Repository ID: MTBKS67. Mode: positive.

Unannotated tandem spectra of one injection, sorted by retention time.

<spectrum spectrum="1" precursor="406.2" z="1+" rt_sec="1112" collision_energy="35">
<mz>259.2 277.2 388.1</mz>
<h>100 5 12</h>
</spectrum>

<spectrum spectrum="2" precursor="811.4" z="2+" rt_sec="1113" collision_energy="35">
<mz>666.2 680.2 680.9 722.7 723.4 728.1 736.4 737.0 788.3 789.0 793.7 1164.6 1165.5 1222.5</mz>
<h>14 45 19 9 6 8 10 100 17 10 9 12 16 6</h>
</spectrum>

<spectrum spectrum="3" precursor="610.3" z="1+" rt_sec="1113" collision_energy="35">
<mz>195.1 236.2 365.3 366.2 368.3 369.2 397.2 398.2 436.2 437.2 448.1 449.1 578.2 593.1</mz>
<h>16 7 8 14 7 10 47 92 9 12 47 100 42 6</h>
</spectrum>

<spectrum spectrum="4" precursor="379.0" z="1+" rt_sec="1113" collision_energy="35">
<mz>310.0 311.0</mz>
<h>31 100</h>
</spectrum>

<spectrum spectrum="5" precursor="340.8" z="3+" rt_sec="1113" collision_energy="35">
<mz>301.9 315.9 325.6 331.6 396.8 402.9 438.2 438.8 447.4 452.3 461.4 475.4</mz>
<h>2 2 20 7 3 4 6 3 5 10 100 9</h>
</spectrum>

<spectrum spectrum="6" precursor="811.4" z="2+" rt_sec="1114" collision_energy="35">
<mz>666.2 667.1 680.2 681.0 723.1 728.1 736.8 737.5 788.4 793.5 1066.4 1164.7 1165.5 1222.6</mz>
<h>14 7 52 16 12 7 100 28 20 10 8 10 21 9</h>
</spectrum>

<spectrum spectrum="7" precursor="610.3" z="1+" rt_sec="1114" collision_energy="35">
<mz>195.1 236.2 365.2 366.3 368.2 369.2 397.2 398.2 436.3 437.2 448.2 449.2 578.2 592.2</mz>
<h>13 6 7 11 6 10 50 97 9 7 47 100 29 6</h>
</spectrum>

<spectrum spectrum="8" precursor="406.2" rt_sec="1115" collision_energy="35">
<mz>259.1 277.0 285.0 313.0 388.1</mz>
<h>100 6 2 2 15</h>
</spectrum>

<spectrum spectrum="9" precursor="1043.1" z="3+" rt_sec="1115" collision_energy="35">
<mz>983.5 988.8 995.5 997.5 1003.5 1012.3 1018.1 1022.3 1025.5 1028.3 1370.7 1427.9 1482.7 1483.6</mz>
<h>36 78 45 39 43 97 76 34 40 100 45 51 36 34</h>
</spectrum>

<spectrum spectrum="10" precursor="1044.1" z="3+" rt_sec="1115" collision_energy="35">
<mz>989.6 999.9 1003.7 1007.1 1009.8 1012.8 1018.7 1019.4 1022.8 1025.0 1028.3 1029.0 1429.0 1483.7</mz>
<h>82 36 41 54 49 56 100 42 43 54 32 82 41 60</h>
</spectrum>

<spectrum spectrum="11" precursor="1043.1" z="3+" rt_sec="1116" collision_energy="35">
<mz>983.2 989.3 1006.7 1008.7 1009.4 1011.4 1012.4 1018.4 1022.6 1028.2 1028.9 1370.2 1436.9 1482.9</mz>
<h>25 100 27 30 43 29 69 78 31 29 29 52 21 36</h>
</spectrum>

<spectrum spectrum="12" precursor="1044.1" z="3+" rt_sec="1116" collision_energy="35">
<mz>983.6 986.8 989.5 996.0 1009.6 1012.4 1013.0 1018.3 1018.9 1028.8 1371.4 1428.8 1483.4 1484.1</mz>
<h>31 29 83 37 59 36 44 28 100 71 31 48 30 32</h>
</spectrum>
